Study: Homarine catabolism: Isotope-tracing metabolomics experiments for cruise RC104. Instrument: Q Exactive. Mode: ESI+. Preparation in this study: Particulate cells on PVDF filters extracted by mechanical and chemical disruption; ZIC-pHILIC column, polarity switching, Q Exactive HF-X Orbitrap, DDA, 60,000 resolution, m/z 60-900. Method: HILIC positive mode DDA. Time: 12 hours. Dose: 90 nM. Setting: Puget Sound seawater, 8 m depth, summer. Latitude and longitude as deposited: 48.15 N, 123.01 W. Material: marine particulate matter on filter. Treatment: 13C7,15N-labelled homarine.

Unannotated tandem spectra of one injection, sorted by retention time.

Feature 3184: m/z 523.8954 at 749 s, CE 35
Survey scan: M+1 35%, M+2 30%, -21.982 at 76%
strong (>30%): 214.046
medium (5-30%): 53.048 65.908 75.894 81.014 166.209 168.953 193.914 204.074 272.962 343.763 380.721 389.979 438.428

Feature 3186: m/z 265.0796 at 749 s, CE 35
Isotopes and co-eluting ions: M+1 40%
strong (>30%): 242.064
medium (5-30%): 104.107 182.991 192.990 201.001 211.000 215.972 226.943 234.016 238.952 260.074 265.080
weak (<5%): 60.082 62.078 151.123 184.050

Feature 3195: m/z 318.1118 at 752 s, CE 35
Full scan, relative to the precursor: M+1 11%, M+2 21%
strong (>30%): 248.044 290.090 295.096 313.106
medium (5-30%): 201.006 218.962 219.017 230.033 254.033 268.048 270.064 272.044 272.080 288.075 318.112
weak (<5%): 286.059 293.081

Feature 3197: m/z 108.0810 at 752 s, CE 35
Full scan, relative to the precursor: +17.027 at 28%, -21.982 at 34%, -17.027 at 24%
strong (>30%): 108.081
weak (<5%): 66.882 101.059

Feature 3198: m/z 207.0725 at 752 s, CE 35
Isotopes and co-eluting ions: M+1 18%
strong (>30%): 100.025 118.035 143.030 161.040
medium (5-30%): 71.986 119.042 120.015 166.046 198.971 201.034

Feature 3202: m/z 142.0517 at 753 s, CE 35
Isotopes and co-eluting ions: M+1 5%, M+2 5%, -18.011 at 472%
strong (>30%): 136.997
medium (5-30%): 96.053 118.991 119.036 137.002

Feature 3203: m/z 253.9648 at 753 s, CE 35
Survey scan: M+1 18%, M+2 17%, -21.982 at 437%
strong (>30%): 212.938 230.949 248.947
medium (5-30%): 248.960 253.964
weak (<5%): 75.875 82.959 83.079 92.017 97.101 104.975 156.864 208.967

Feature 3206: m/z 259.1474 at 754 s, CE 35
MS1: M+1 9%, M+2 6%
strong (>30%): 212.976 214.858 235.992
medium (5-30%): 73.087 73.100 121.101 148.906 194.950 212.962 217.159 231.174

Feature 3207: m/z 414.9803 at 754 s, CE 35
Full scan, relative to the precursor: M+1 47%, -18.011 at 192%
strong (>30%): 119.086 251.980 254.976 274.961 343.082 379.019
medium (5-30%): 113.030 141.115 287.209

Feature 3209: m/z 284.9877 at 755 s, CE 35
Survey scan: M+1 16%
strong (>30%): 53.003 59.057 75.888 86.888 94.981 150.977 175.157 182.200 236.996

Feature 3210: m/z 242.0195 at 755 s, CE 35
strong (>30%): 195.988 213.998 218.966 219.004 237.014
medium (5-30%): 57.924 151.977 162.126 172.116 192.990 194.987 210.964 212.998 236.994
weak (<5%): 55.002 62.037 212.001 226.911

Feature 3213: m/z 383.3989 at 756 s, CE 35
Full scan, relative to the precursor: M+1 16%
strong (>30%): 193.134 221.265 248.947 266.958 267.959 290.923
medium (5-30%): 65.058 79.035 168.168 307.938 308.936

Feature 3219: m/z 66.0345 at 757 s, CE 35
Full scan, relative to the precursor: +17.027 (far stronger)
strong (>30%): 66.035
weak (<5%): 53.822 54.865 54.866 56.969 58.446 58.453

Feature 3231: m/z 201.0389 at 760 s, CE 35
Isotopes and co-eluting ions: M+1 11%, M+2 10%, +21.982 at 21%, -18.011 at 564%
strong (>30%): 136.997 139.016 154.969 155.006 160.012 178.023
medium (5-30%): 59.932 98.985 134.999 136.959 139.156 153.009 155.000 172.973 172.980 177.986 183.029 183.874 195.988 196.012

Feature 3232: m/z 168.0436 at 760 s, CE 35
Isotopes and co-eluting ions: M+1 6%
strong (>30%): 102.022 120.033 145.028 163.038
medium (5-30%): 84.012 122.012 125.038 140.004 140.022 143.048 163.020 168.044
weak (<5%): 104.002 121.993

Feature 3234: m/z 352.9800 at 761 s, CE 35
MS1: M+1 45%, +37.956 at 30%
strong (>30%): 192.989 211.000 216.005 234.016 239.022 326.887
medium (5-30%): 55.058 119.016 158.925 217.975 254.837 277.724

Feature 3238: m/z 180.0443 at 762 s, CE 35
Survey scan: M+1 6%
strong (>30%): 134.999 153.009 158.015 176.025
medium (5-30%): 116.989

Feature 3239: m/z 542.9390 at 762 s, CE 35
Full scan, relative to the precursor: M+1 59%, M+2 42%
strong (>30%): 50.910 66.881 81.963 84.042 99.992 100.865 124.163 144.041 186.893 193.228 250.979 263.222 291.960 372.263 424.698 492.042

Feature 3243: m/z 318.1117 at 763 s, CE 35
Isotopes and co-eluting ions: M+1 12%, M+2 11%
strong (>30%): 248.044 290.090 295.096 313.107
medium (5-30%): 219.017 230.033 254.033 268.049 270.065 272.044 272.080 288.075 318.112
weak (<5%): 201.007 286.060 293.080 301.977

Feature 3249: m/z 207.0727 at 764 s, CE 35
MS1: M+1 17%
strong (>30%): 143.030 161.041
medium (5-30%): 53.082 56.983 100.025 114.842 118.035 120.015 149.120 198.971 201.891

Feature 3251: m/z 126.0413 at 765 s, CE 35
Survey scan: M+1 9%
strong (>30%): 101.025 102.022 103.026 119.036 120.033 121.015 121.036
medium (5-30%): 73.002 82.889 103.019 121.029

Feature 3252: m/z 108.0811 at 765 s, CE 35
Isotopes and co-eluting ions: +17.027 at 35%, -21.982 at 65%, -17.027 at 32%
strong (>30%): 108.081
weak (<5%): 53.343 59.602 68.653 72.775 82.177 93.086

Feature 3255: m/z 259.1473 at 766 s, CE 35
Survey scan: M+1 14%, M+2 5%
strong (>30%): 212.976 235.992
medium (5-30%): 56.984 75.105 77.041 148.943 189.164 209.968 212.961 217.158 217.984 231.175 236.993 251.913

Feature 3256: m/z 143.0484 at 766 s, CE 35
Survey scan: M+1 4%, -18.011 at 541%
strong (>30%): 119.988 137.998
medium (5-30%): 56.006 60.951 60.958 95.050 100.112 102.022 118.035 120.014 120.024 125.978 138.004

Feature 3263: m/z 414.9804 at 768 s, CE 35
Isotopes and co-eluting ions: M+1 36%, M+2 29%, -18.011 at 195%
strong (>30%): 119.086 251.981 301.996 344.883
medium (5-30%): 66.932 75.984 109.127 113.987 119.081 184.004 350.400

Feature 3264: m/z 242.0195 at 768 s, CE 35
strong (>30%): 195.988 213.998 218.966 219.004 237.014
medium (5-30%): 117.089 133.967 151.977 172.116 174.955 174.993 177.978 193.990 194.987 212.997
weak (<5%): 124.140 134.853 142.052

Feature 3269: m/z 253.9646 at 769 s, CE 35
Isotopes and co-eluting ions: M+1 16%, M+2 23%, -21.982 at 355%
strong (>30%): 212.938 214.239 230.948 248.947
medium (5-30%): 214.226 253.965
weak (<5%): 75.911 94.913 163.960

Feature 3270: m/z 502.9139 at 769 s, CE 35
strong (>30%): 137.921 151.002 216.217 226.930 250.980 251.981 307.274 309.143 469.339

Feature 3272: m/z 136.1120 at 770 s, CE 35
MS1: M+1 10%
strong (>30%): 136.112
weak (<5%): 121.089

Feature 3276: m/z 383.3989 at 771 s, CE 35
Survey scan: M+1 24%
strong (>30%): 193.134 248.947 266.957 267.958 290.925 308.937
medium (5-30%): 52.950 71.879 71.902 145.964 201.913 226.935 231.207 277.225

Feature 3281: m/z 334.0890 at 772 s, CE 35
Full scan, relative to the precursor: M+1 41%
strong (>30%): 288.057 306.068
medium (5-30%): 148.063 270.048 271.919 286.042 304.052 311.073 329.084
weak (<5%): 66.899 66.915 70.034 131.010 307.044

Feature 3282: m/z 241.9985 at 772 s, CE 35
strong (>30%): 195.988 213.998 218.966 219.004 237.014
medium (5-30%): 151.977 172.116 174.955 174.993 180.175 194.987 195.962 212.998 213.976 218.004 226.180 239.985
weak (<5%): 81.889 177.978 204.151 226.932

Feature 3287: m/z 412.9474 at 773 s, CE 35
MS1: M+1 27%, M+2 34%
strong (>30%): 214.127 214.140 252.978
medium (5-30%): 53.992 69.947 72.899 72.915 124.106 173.155 208.967 275.993 293.958 301.976 354.945 389.053 389.929

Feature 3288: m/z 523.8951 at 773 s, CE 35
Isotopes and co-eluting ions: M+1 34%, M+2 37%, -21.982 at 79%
strong (>30%): 57.083 241.792 245.913 272.962 311.028 365.152 404.910
medium (5-30%): 61.994

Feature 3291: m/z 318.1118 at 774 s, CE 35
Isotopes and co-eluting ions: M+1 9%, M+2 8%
strong (>30%): 248.044 290.091 295.096 313.107
medium (5-30%): 219.017 220.083 230.033 254.033 268.049 270.064 272.044 272.080 286.059 288.075 318.113
weak (<5%): 201.007 293.080

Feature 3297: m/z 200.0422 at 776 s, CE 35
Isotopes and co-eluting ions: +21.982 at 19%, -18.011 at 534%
strong (>30%): 136.000 150.976 154.010 159.016 177.026 194.986
medium (5-30%): 56.059 57.048 59.896 113.108 132.966 134.999 140.871 152.974 153.010 171.977 182.031 183.051 196.780

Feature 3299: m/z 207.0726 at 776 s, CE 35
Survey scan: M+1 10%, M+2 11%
strong (>30%): 100.025 143.030
medium (5-30%): 61.059 75.940 76.029 118.035 154.953 161.041 186.995 198.971 204.802

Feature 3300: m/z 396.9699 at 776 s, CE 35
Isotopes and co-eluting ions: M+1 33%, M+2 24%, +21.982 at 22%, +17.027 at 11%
strong (>30%): 192.989 211.000 216.006 234.016 239.022 329.906 370.898
medium (5-30%): 55.032 56.949 59.959 211.993 216.179 258.289

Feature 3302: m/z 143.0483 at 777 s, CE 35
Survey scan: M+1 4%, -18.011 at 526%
strong (>30%): 100.112 137.998
medium (5-30%): 60.958 72.081 79.112 85.120 102.022 119.988 120.033

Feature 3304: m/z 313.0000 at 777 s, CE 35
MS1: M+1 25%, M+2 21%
strong (>30%): 91.055 134.999 149.023 153.009 158.015 176.025 181.031 199.042 220.163 286.907 289.942 307.938
medium (5-30%): 131.127 146.048 158.008 169.150 214.995 231.047 271.930 289.926 289.964 304.917

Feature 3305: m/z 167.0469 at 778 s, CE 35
strong (>30%): 102.022 120.033 122.012 145.028 163.038
medium (5-30%): 84.012 125.038 140.022 140.034 143.048 163.020
weak (<5%): 100.025 104.002 127.017 140.004

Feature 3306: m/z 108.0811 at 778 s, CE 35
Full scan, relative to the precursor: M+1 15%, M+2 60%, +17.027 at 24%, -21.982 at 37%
strong (>30%): 108.081
weak (<5%): 52.029 90.861 103.128

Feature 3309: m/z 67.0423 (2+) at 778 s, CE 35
strong (>30%): 67.042 68.991 69.420 69.498 71.239 72.380 72.463 72.803 75.584 84.080 92.091 122.480

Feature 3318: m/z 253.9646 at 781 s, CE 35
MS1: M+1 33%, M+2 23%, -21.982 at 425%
strong (>30%): 212.938 230.949 248.947
medium (5-30%): 113.047 253.964
weak (<5%): 59.010 62.974 67.088 91.951 110.058 140.894 187.975 208.967

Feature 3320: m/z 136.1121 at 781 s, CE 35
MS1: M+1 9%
strong (>30%): 136.112
weak (<5%): 121.089

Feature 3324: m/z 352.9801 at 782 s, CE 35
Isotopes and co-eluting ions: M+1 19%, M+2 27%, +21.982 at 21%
strong (>30%): 192.989 211.000 216.005 234.016 239.021 326.886
medium (5-30%): 59.970 226.935 227.132 330.190

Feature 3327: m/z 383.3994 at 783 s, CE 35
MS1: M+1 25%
strong (>30%): 193.134 220.899 220.910 248.947 266.957 289.972 290.924 308.935
medium (5-30%): 74.031 110.120 359.730

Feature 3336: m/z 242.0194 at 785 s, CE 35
strong (>30%): 195.988 213.998 218.966 219.004
medium (5-30%): 126.111 151.978 167.209 172.117 174.956 180.175 194.987 195.962 210.965 212.998 213.977 216.969 218.003 226.928 236.993 237.014 242.020
weak (<5%): 229.041

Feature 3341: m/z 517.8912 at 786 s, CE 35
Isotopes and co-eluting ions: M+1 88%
strong (>30%): 53.983 61.069 68.065 86.003 224.777 224.788 313.746 316.153 343.057

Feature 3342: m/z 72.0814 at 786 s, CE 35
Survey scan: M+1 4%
strong (>30%): 72.081
medium (5-30%): 55.055 57.058
weak (<5%): 56.050

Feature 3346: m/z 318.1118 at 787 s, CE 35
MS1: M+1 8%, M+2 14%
strong (>30%): 248.044 290.090 295.096 313.106
medium (5-30%): 218.978 219.017 230.033 254.033 268.049 270.064 272.043 272.079 286.059 288.075 318.112
weak (<5%): 201.007 277.086 293.080

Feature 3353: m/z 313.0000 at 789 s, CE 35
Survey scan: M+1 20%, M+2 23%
strong (>30%): 91.055 134.999 153.009 158.015 176.025 199.042 218.745 286.906 289.940 304.917
medium (5-30%): 82.876 149.023 181.031 193.134 203.858 204.134 225.944 233.801 249.993 271.931 289.925 307.938

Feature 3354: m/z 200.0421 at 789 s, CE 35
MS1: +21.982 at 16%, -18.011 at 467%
strong (>30%): 136.000 150.977 154.010 159.015 177.026 194.986
medium (5-30%): 52.031 53.049 62.034 132.966 134.013 134.964 135.995 147.128 152.974 153.009 162.100 171.976 176.025 176.951

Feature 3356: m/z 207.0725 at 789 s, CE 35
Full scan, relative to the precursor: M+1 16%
strong (>30%): 143.030
medium (5-30%): 62.090 66.992 72.052 73.047 73.091 100.025 138.030 161.041 179.007 191.930 198.971

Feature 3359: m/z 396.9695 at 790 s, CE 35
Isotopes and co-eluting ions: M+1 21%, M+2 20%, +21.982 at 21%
strong (>30%): 192.990 211.000 216.006 234.016 239.022 274.960 326.885
medium (5-30%): 61.087 144.858 376.893 380.193

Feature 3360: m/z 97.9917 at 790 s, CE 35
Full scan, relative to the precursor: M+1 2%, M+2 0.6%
strong (>30%): 56.966

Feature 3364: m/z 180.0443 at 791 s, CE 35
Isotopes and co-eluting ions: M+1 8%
strong (>30%): 134.999 153.009 158.015 176.025
medium (5-30%): 116.989

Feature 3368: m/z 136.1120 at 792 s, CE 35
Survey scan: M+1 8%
strong (>30%): 136.112
weak (<5%): 121.089

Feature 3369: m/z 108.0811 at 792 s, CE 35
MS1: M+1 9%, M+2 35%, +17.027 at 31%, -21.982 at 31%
strong (>30%): 108.081
weak (<5%): 83.869 93.930 100.009 104.115

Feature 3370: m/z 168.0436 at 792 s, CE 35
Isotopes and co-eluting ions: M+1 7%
strong (>30%): 102.022 120.033 122.012 145.028 163.038
medium (5-30%): 84.012 125.038 140.004 140.022 140.034 143.049 163.020 168.044
weak (<5%): 104.002

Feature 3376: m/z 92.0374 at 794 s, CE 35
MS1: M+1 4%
strong (>30%): 52.019
medium (5-30%): 50.812 54.768 55.465 58.873 64.174 65.027 69.613 75.859 78.733 79.280 92.037

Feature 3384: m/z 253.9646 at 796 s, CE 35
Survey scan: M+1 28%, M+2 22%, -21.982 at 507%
strong (>30%): 212.938 230.949 248.947
medium (5-30%): 253.965
weak (<5%): 53.002 57.044 96.129 204.229 208.982 248.102

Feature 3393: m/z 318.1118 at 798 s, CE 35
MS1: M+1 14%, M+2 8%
strong (>30%): 248.044 290.091 295.096 313.106
medium (5-30%): 201.007 219.017 220.083 230.033 254.033 268.049 270.065 272.044 272.080 286.059 288.075 318.112
weak (<5%): 128.056
